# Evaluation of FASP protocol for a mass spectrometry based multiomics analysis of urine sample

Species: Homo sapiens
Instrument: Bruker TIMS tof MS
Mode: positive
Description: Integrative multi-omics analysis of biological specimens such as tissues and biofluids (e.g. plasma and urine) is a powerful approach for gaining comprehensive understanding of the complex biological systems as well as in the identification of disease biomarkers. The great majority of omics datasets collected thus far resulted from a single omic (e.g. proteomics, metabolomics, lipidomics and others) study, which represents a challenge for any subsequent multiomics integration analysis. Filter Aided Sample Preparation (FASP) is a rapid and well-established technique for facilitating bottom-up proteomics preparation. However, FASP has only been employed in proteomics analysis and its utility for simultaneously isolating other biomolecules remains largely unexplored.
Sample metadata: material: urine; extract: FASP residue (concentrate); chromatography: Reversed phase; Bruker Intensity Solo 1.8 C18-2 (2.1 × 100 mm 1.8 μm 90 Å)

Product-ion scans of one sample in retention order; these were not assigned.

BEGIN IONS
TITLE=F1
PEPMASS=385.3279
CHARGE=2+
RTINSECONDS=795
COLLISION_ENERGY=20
264.266 999
184.072 915
148.001 482
112.967 461
348.241 447
105.066 440
207.072 363
166.055 321
162.021 314
69.070 300
82.073 300
236.233 293
234.913 280
265.586 280
END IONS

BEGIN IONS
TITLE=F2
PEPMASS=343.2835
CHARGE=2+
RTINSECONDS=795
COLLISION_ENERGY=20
184.072 999
41.039 611
107.085 419
264.263 419
45.033 321
248.244 284
94.072 259
196.072 259
263.146 240
284.293 240
176.970 234
57.033 228
345.203 197
386.179 154
END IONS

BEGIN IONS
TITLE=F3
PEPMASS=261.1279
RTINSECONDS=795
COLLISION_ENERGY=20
261.131 999
59.039 480
159.135 186
80.938 120
166.181 120
END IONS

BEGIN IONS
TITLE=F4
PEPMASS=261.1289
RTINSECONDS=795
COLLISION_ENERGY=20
261.128 999
184.093 302
141.959 271
215.140 247
76.026 55
212.116 55
233.046 55
END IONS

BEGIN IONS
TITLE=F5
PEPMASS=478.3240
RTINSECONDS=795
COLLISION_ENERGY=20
216.070 999
112.076 829
160.052 829
358.820 634
114.093 219
319.798 219
END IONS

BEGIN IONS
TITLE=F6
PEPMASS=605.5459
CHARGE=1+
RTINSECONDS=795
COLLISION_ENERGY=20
605.542 999
352.214 851
81.070 729
136.048 702
470.245 526
430.122 446
424.114 419
464.191 405
219.160 351
238.158 324
310.233 310
545.340 310
108.080 122
154.950 122
END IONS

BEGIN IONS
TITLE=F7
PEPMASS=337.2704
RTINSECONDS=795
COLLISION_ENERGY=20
55.056 999
44.050 693
109.096 636
67.070 590
123.117 465
199.029 375
337.268 329
275.796 136
118.962 102
137.064 102
153.907 102
162.830 102
END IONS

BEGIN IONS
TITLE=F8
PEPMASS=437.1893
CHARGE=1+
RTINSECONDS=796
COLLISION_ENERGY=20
437.191 999
184.072 52
155.010 51
296.123 41
83.084 33
280.110 31
199.935 28
122.972 26
267.267 26
352.758 26
377.728 25
215.019 24
236.016 23
208.921 22
END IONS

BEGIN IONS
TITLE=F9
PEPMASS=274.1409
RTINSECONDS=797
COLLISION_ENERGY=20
55.053 999
81.069 968
162.065 845
67.053 830
116.055 784
151.098 599
152.903 538
115.053 522
254.114 507
207.098 446
256.256 446
255.251 430
164.104 338
46.815 138
END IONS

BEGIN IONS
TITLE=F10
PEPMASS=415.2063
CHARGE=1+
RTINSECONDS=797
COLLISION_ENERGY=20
119.084 999
67.054 236
111.981 199
142.937 157
57.070 148
86.098 142
184.071 134
105.070 131
137.129 131
161.134 131
237.148 128
41.038 111
45.032 111
215.177 105
END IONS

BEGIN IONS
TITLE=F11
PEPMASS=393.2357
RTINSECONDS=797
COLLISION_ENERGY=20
184.072 999
43.053 543
155.008 468
55.055 349
264.265 293
104.106 214
277.912 194
340.350 178
73.030 174
164.998 163
250.250 151
269.151 147
56.047 143
161.095 135
END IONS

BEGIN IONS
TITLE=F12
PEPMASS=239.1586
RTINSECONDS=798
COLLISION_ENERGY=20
45.034 999
56.964 184
169.095 138
55.053 117
239.161 78
197.090 71
125.060 32
217.215 32
END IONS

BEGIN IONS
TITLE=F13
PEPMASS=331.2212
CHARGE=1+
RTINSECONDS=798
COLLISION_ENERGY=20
331.222 999
67.054 470
130.048 410
155.105 410
119.085 400
65.037 300
67.897 90
END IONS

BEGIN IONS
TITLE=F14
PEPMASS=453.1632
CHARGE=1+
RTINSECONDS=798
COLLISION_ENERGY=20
453.166 999
40.961 125
302.680 125
337.264 118
44.050 105
184.073 102
280.973 102
154.962 89
368.083 84
164.923 82
263.235 82
318.170 74
436.360 74
239.029 69
END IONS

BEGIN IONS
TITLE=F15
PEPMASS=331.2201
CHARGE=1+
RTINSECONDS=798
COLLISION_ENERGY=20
155.861 999
331.219 981
104.056 839
57.069 785
128.062 767
148.058 731
55.055 696
40.974 660
267.195 589
313.269 392
97.098 321
152.907 303
259.898 232
149.082 161
END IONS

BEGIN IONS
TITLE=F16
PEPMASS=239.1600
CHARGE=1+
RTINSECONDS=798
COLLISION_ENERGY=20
45.032 999
67.053 980
79.052 792
153.054 698
79.062 170
END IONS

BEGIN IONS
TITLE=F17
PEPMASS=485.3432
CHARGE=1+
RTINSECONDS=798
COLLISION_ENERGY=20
45.033 999
71.086 848
57.070 757
356.116 726
216.803 696
184.075 666
247.204 666
187.007 575
310.073 575
187.150 545
45.055 500
253.126 424
335.262 409
403.252 303
END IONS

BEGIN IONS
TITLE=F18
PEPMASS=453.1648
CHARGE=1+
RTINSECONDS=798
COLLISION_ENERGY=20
453.163 999
426.310 761
195.093 642
436.353 583
378.257 571
282.274 535
226.982 511
113.019 500
168.995 500
245.226 464
412.122 452
281.102 392
292.194 392
330.074 381
END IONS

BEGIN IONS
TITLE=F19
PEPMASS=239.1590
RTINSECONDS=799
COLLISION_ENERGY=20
43.017 999
58.068 702
45.035 468
199.094 359
181.106 297
215.993 140
END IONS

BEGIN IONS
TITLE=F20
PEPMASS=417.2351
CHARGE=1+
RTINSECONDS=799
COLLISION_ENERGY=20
155.008 999
184.073 697
43.041 614
263.235 614
175.113 583
410.827 552
183.027 531
145.078 479
176.150 437
367.332 364
41.039 354
60.082 354
355.224 354
223.167 343
END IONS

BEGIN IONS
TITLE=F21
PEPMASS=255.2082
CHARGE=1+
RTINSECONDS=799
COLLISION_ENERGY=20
81.070 999
255.208 910
105.044 666
118.919 666
229.008 466
57.069 200
69.004 200
214.172 200
232.106 200
END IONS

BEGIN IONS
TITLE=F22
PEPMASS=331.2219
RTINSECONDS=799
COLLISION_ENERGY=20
331.219 999
132.053 486
130.050 430
170.098 401
131.047 392
55.053 364
43.053 318
309.113 318
267.173 271
269.032 205
54.064 84
120.046 84
219.873 84
232.106 84
END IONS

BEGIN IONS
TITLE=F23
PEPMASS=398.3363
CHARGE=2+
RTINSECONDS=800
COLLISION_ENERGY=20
45.033 999
262.250 867
57.069 613
318.105 576
184.071 518
264.265 513
43.061 418
43.054 402
41.037 386
263.250 360
265.272 333
125.011 328
319.106 322
116.060 317
END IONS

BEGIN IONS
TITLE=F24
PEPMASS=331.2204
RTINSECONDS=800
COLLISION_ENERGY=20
193.125 999
239.156 884
41.038 835
58.035 802
130.051 704
177.162 606
323.211 557
250.254 540
331.217 475
183.964 147
245.763 147
293.137 147
313.116 147
END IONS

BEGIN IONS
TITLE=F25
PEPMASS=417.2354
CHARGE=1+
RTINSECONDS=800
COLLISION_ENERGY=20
263.233 999
404.271 571
55.056 544
65.039 490
371.265 473
245.222 464
43.054 446
318.734 437
283.265 392
135.115 348
142.939 339
187.148 330
155.005 312
390.296 303
END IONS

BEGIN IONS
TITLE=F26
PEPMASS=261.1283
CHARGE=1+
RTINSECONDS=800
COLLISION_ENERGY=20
261.126 999
74.059 977
122.104 590
128.146 204
168.927 204
END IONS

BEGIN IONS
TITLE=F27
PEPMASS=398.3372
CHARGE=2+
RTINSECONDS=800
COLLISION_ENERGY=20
184.071 999
318.105 799
271.150 458
124.999 401
55.053 310
60.080 297
264.268 244
61.039 231
85.050 231
119.018 214
145.062 214
184.085 214
198.078 214
67.039 209
END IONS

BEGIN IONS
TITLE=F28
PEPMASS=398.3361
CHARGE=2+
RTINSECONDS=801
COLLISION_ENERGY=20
45.033 999
57.070 810
264.266 648
184.072 421
262.249 405
124.999 378
86.096 367
318.103 362
85.099 292
310.029 281
166.062 254
43.054 232
428.292 232
147.981 227
END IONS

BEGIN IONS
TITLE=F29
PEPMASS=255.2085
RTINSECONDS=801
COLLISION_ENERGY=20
41.039 999
124.004 844
91.052 732
57.933 577
104.061 535
68.057 310
170.970 253
138.896 127
166.937 127
206.008 127
211.092 127
239.073 127
END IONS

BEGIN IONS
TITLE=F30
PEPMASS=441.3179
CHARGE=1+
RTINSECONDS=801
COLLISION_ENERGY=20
45.033 999
424.391 544
232.950 519
176.146 391
291.230 378
165.088 340
73.030 327
158.132 314
133.084 295
177.113 275
123.118 269
272.051 256
89.060 250
354.766 250
END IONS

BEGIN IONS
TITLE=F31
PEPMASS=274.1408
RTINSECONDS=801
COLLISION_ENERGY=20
43.020 999
274.139 444
41.038 435
255.197 418
173.130 393
121.062 350
256.253 324
41.047 316
55.053 307
151.036 273
189.053 265
226.889 222
100.745 85
69.433 77
END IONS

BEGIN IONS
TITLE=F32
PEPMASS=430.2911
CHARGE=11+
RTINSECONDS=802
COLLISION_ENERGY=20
311.293 999
478.328 585
226.948 575
81.066 555
71.075 525
43.054 474
104.104 474
227.143 414
132.096 404
349.180 404
121.099 394
82.075 373
297.011 363
432.137 323
END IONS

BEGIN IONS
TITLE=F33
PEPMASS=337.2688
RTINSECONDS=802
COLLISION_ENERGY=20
254.948 999
81.034 856
157.096 642
86.095 446
269.150 178
105.998 161
123.010 161
320.935 161
END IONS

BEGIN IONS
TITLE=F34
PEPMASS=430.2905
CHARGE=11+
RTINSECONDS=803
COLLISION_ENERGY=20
183.115 999
67.053 848
204.070 848
55.053 742
355.262 742
234.990 726
256.215 726
188.003 666
165.004 606
45.034 560
260.931 545
332.219 515
413.280 454
228.937 424
END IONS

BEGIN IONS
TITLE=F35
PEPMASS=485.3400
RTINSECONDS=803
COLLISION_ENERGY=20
45.033 999
359.205 279
315.175 208
153.091 197
249.078 193
247.224 189
360.206 181
335.263 157
162.137 153
143.003 145
309.204 138
401.156 134
209.117 98
184.107 90
END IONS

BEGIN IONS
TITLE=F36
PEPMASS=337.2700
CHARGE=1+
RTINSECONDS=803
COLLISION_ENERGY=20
56.057 999
57.034 860
170.991 799
248.201 753
122.972 738
337.269 645
85.102 507
233.226 507
285.956 492
71.048 353
185.126 138
END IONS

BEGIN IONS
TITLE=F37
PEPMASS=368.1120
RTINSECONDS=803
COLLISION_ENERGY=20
203.068 999
173.133 613
176.078 613
368.113 554
188.075 524
284.173 524
61.042 485
239.146 406
121.098 386
236.234 366
107.084 356
121.066 346
119.084 317
289.158 307
END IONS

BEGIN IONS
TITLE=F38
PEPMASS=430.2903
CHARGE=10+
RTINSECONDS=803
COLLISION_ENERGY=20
311.289 999
198.139 551
85.067 495
362.755 495
243.169 486
355.261 486
206.055 476
269.961 476
124.074 392
137.057 373
339.222 327
433.282 318
373.251 271
329.215 243
END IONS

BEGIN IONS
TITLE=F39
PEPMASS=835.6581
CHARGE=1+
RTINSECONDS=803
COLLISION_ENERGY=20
184.073 999
835.654 850
653.592 535
652.600 496
651.522 378
654.596 378
456.217 370
650.580 338
268.880 307
295.145 291
576.509 291
653.662 291
319.110 283
652.532 275
END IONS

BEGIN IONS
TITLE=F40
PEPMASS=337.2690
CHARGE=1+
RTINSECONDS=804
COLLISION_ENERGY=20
57.033 999
44.014 779
110.973 637
125.000 527
69.068 472
237.150 439
57.069 428
150.978 406
286.857 296
261.224 230
327.660 99
END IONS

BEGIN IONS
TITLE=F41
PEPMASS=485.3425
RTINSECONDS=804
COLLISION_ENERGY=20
45.033 999
41.041 457
247.202 457
477.289 277
122.035 271
165.089 260
295.194 248
440.166 231
119.082 220
169.099 192
394.082 186
272.158 175
424.953 169
424.093 164
END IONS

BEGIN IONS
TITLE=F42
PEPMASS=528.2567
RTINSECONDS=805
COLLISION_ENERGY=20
430.288 999
133.101 525
421.265 440
355.260 384
175.149 327
145.100 316
55.052 293
309.257 277
412.274 265
108.089 237
191.103 237
215.176 237
389.297 237
228.143 226
END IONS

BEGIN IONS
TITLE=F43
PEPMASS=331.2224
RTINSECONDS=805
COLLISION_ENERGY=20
331.221 999
313.200 453
55.053 433
201.123 433
120.868 319
312.188 288
41.038 134
END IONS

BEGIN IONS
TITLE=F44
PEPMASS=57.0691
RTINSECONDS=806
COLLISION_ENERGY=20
40.878 999
END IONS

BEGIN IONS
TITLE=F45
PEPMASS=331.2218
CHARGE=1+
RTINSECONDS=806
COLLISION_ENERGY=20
331.220 999
207.174 581
60.081 530
149.097 489
41.037 418
295.232 408
203.936 204
174.833 92
255.924 92
278.765 92
306.262 92
314.988 92
END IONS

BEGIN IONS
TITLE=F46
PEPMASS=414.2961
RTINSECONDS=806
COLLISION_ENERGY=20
414.294 999
337.202 845
150.059 679
133.102 666
184.073 640
121.062 551
165.169 512
156.087 500
357.144 500
200.150 487
232.180 474
353.076 461
225.167 423
190.014 371
END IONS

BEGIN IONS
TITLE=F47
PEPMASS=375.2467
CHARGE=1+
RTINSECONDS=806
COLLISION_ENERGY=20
375.247 999
296.122 422
185.070 164
297.125 154
316.121 148
275.124 139
155.908 132
317.170 129
105.084 126
244.978 107
301.077 104
288.898 88
207.196 28
358.053 28
END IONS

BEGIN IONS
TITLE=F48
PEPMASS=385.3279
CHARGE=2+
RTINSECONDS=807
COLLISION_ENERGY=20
184.072 999
265.268 956
124.997 881
43.054 817
354.771 634
264.266 623
279.986 623
387.213 623
41.040 580
256.169 462
340.350 440
387.095 376
115.051 161
46.213 97
END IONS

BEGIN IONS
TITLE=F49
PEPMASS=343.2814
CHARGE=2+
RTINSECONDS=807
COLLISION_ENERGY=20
264.267 999
57.070 610
77.369 599
345.234 579
328.140 473
137.096 452
184.070 452
120.008 410
285.098 358
288.941 210
265.273 200
52.839 95
53.047 95
56.256 95
END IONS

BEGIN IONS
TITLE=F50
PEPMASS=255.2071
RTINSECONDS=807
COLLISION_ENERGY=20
41.039 999
135.108 839
45.032 759
113.990 739
55.055 719
73.030 579
226.116 579
143.082 360
42.997 180
114.898 180
151.944 180
157.052 180
197.984 180
END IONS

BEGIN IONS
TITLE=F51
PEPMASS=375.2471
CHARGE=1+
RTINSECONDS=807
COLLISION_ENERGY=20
375.247 999
296.123 479
253.193 100
261.219 86
60.043 73
75.026 71
297.125 69
321.721 25
177.886 17
END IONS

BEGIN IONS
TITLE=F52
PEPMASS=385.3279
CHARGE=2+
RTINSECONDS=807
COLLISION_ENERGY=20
271.122 999
72.074 788
43.055 749
387.232 749
236.234 692
86.098 653
293.207 596
45.633 577
184.073 577
96.086 423
413.283 384
152.564 192
163.469 192
373.280 192
END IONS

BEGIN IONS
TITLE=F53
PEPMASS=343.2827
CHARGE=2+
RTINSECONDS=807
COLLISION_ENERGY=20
82.063 999
184.068 732
59.051 676
43.018 661
309.219 605
121.064 549
277.082 352
166.059 295
66.215 127
273.183 127
331.475 127
352.472 127
359.291 127
405.796 127
END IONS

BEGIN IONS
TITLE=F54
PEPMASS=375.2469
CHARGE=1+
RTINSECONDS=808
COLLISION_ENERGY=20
375.246 999
296.122 449
72.936 106
257.077 101
297.129 96
157.099 71
61.037 50
294.993 38
296.160 30
317.961 30
48.953 23
193.131 23
304.345 23
312.899 23
END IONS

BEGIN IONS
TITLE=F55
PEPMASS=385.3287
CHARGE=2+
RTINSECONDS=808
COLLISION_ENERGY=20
184.072 999
57.070 616
250.248 327
264.270 327
122.068 308
262.254 302
69.068 295
124.999 283
45.032 264
265.268 264
121.099 220
191.862 214
61.548 69
77.624 57
END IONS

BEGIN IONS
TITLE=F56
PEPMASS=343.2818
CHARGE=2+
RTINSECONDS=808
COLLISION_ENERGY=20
184.071 999
265.271 435
45.033 333
57.070 320
125.002 313
274.144 285
264.263 272
133.065 238
236.233 224
116.070 177
160.007 143
307.246 136
60.081 129
137.595 61
END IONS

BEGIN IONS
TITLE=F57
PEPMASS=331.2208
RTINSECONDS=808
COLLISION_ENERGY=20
331.220 999
61.039 437
57.070 359
270.079 340
252.202 262
302.211 213
185.073 116
52.054 87
325.059 87
END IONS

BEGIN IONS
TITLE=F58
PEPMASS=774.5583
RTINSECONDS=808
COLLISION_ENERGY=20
184.070 999
756.548 261
104.107 93
185.080 86
339.283 83
142.937 77
67.008 75
124.997 72
758.558 71
753.089 65
772.514 60
375.068 58
614.483 58
451.237 57
END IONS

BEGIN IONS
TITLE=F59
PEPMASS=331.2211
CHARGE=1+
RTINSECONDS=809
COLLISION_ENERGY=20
331.225 999
203.179 471
43.053 432
57.070 403
239.180 394
241.270 298
114.959 288
156.063 250
82.017 86
110.998 86
END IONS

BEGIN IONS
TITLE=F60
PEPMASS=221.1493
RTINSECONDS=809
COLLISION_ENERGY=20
43.057 999
221.147 864
55.055 243
60.079 243
END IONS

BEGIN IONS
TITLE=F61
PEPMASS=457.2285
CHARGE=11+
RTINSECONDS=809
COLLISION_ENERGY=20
457.228 999
149.096 903
119.087 780
169.085 684
142.939 671
397.293 630
426.316 630
402.787 575
264.271 547
459.318 520
339.287 506
345.209 506
133.099 493
156.090 493
END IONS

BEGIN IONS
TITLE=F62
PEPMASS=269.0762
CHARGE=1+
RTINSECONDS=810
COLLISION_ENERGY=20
188.961 999
129.102 281
157.058 281
246.839 281
END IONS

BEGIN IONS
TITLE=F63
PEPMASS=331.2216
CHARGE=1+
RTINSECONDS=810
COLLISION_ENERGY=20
331.222 999
45.032 705
261.221 656
289.901 637
120.950 509
160.905 480
91.054 392
150.911 372
209.940 362
314.088 362
147.981 353
170.874 323
61.039 294
173.869 157
END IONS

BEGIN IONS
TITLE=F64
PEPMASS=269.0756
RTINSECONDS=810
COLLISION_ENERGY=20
55.053 999
149.010 981
41.041 599
251.107 563
42.041 418
107.007 164
241.724 164
253.256 164
END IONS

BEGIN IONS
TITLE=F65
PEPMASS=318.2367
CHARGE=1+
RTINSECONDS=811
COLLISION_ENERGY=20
318.238 999
170.861 775
71.086 723
127.053 655
115.119 155
247.783 155
END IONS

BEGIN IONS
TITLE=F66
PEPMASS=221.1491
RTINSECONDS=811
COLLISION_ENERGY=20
121.099 999
124.909 158
128.036 158
197.964 158
END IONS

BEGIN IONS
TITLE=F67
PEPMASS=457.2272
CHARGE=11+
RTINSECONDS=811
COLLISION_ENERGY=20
457.231 999
398.065 389
318.107 305
131.088 294
377.257 273
309.188 252
162.943 247
413.306 242
411.350 226
163.111 221
433.306 221
61.042 210
46.036 189
132.986 189
END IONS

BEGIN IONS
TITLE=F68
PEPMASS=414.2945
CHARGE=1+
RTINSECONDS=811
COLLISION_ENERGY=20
414.295 999
119.084 924
161.130 698
41.039 612
177.124 569
184.071 526
76.038 494
172.156 451
334.078 419
121.106 398
136.120 387
265.188 387
226.142 344
322.255 344
END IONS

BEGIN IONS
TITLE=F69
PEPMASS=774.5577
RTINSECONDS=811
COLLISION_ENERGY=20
184.071 999
756.549 290
757.554 200
772.577 106
605.549 91
339.290 72
617.538 66
759.546 66
772.617 66
267.272 63
561.103 61
502.931 55
594.210 55
540.128 54
END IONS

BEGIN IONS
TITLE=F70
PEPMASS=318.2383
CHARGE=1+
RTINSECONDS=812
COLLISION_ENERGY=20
318.237 999
123.042 333
256.253 297
155.857 272
141.067 224
143.858 224
250.935 151
301.211 91
208.960 54
END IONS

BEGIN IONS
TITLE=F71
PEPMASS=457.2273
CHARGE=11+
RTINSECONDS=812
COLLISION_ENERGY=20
457.226 999
145.101 450
55.017 397
368.610 384
41.038 364
129.052 357
412.802 357
440.278 357
42.033 337
440.400 324
460.245 284
194.935 278
203.141 265
338.274 265
END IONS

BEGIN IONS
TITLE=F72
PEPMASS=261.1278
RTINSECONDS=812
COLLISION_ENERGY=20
261.125 999
185.984 745
51.938 460
141.958 412
140.910 380
95.081 143
103.947 143
106.044 143
END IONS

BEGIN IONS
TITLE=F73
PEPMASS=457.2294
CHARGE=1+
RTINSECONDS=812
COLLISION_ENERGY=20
457.227 999
73.027 490
184.076 380
189.164 368
98.983 362
136.047 349
41.038 288
253.035 288
174.922 282
318.111 282
426.816 282
449.285 251
209.114 245
45.035 221
END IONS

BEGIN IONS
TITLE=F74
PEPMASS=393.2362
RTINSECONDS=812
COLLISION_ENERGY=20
184.072 999
155.009 761
57.071 722
264.267 667
60.079 281
43.054 250
236.232 219
354.372 137
44.058 133
191.178 125
346.211 125
255.934 113
325.078 109
310.313 105
END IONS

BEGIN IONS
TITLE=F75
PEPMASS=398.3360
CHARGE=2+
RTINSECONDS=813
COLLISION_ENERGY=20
184.070 999
71.085 428
264.266 416
148.001 257
318.106 232
95.072 211
265.284 202
55.054 199
131.086 189
166.060 180
81.110 177
51.022 168
109.099 159
57.070 153
END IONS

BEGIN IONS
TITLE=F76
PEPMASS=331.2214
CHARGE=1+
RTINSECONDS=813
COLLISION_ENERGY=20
331.226 999
65.041 739
161.132 666
67.055 579
80.963 130
225.053 130
END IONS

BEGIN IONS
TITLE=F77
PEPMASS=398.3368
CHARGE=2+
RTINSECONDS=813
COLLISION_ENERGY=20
264.267 999
45.033 770
262.252 707
184.069 682
124.999 439
57.070 429
55.054 375
71.085 297
318.102 292
243.232 273
183.104 268
271.150 239
55.777 219
275.846 214
END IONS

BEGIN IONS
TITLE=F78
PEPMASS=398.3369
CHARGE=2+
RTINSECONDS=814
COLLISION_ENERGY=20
264.264 999
184.072 677
185.076 542
45.033 474
71.088 435
125.000 384
142.942 378
71.073 367
165.085 333
318.106 327
274.314 322
250.248 305
110.974 293
419.257 277
END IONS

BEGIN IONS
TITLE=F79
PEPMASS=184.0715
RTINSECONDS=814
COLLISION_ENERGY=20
53.037 999
138.030 662
142.076 578
56.025 108
117.056 108
END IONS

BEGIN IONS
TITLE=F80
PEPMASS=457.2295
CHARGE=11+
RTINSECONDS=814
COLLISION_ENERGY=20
457.230 999
269.224 543
440.823 500
130.085 356
45.033 343
268.980 293
195.007 287
142.941 281
199.021 281
413.805 269
459.031 262
199.145 250
124.996 244
173.128 237
END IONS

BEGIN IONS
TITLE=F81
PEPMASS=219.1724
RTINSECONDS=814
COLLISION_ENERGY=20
204.147 999
203.140 879
105.043 865
219.174 790
129.066 626
135.946 492
52.974 134
73.041 134
END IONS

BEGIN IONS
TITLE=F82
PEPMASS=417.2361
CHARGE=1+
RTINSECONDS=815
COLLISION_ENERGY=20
69.072 999
245.216 930
43.054 749
155.007 736
57.084 721
398.201 708
142.937 666
168.091 624
263.234 583
293.077 583
149.131 513
184.096 513
358.198 500
402.161 486
END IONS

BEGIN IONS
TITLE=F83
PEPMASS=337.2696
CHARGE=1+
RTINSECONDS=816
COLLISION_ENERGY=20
57.033 999
184.073 856
81.068 761
85.004 761
126.101 602
194.083 523
337.269 523
70.072 507
321.191 380
168.956 143
177.055 143
203.251 143
262.844 143
END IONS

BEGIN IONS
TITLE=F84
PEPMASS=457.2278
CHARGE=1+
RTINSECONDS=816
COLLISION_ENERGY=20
457.230 999
293.207 315
269.225 246
145.116 241
439.217 231
271.183 217
199.078 207
45.032 192
55.053 182
60.045 182
107.082 177
41.038 172
185.129 162
251.126 162
END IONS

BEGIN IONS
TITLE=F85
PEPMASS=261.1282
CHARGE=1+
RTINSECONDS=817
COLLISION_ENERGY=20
261.126 999
248.112 974
122.081 771
197.193 658
41.040 619
142.976 506
65.096 114
188.846 114
END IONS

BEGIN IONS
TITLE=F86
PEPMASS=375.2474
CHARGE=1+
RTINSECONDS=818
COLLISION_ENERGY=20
375.246 999
296.123 139
236.239 59
211.032 39
357.188 32
315.876 15
352.348 15
END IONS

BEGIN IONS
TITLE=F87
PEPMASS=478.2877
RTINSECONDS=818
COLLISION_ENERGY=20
337.275 999
81.069 290
43.053 285
55.056 285
461.189 234
339.271 201
247.238 184
420.046 179
384.216 167
196.059 145
461.205 123
397.272 89
283.257 84
186.176 73
END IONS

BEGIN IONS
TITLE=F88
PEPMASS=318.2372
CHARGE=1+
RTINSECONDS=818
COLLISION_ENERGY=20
318.235 999
281.222 397
155.865 301
144.925 294
259.165 242
197.129 191
141.023 66
170.820 66
286.034 66
END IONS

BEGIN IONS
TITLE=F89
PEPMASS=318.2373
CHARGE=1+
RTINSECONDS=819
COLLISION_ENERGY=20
318.235 999
170.976 191
289.128 74
259.979 65
END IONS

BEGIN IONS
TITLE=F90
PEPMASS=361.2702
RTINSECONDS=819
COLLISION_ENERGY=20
171.114 999
41.040 838
75.042 764
184.071 529
251.831 441
283.261 191
132.094 132
290.035 132
END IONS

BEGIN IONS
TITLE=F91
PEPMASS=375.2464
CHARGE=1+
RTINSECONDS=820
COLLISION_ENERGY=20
375.246 999
296.125 418
297.128 95
55.936 87
81.069 69
184.075 67
237.064 50
252.972 24
42.005 18
250.034 18
END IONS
